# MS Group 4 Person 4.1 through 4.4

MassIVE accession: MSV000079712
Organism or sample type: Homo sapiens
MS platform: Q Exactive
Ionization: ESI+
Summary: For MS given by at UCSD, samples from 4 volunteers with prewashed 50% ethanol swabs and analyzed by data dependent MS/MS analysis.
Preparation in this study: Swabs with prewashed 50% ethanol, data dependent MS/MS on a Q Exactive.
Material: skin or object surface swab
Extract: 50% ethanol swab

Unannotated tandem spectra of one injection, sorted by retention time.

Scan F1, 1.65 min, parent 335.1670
strong (>30%): 303.141 335.167
medium (5-30%): 304.144
weak (<5%): 305.147

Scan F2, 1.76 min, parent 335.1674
strong (>30%): 303.141 335.167
medium (5-30%): 304.144

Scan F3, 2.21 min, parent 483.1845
strong (>30%): 87.045

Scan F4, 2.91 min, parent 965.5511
strong (>30%): 965.549

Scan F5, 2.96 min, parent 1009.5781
strong (>30%): 1009.575

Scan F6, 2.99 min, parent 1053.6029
strong (>30%): 1053.602

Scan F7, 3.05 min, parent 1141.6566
strong (>30%): 1141.654

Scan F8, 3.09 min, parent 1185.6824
strong (>30%): 1185.680

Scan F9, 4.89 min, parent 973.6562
strong (>30%): 268.263
medium (5-30%): 269.266 371.326
weak (<5%): 372.330

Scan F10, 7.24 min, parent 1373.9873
strong (>30%): 1373.983
weak (<5%): 93.971 101.060 117.092 173.154 246.008 285.737

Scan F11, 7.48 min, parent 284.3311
strong (>30%): 284.331
weak (<5%): 268.300

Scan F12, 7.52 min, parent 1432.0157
strong (>30%): 1432.025
weak (<5%): 124.901 154.979 314.129 914.174

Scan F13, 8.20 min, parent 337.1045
strong (>30%): 337.104
medium (5-30%): 315.890
weak (<5%): 82.285 111.789 167.681 187.810

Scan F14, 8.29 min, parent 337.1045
strong (>30%): 337.104
medium (5-30%): 315.890
weak (<5%): 80.970 242.033 299.314
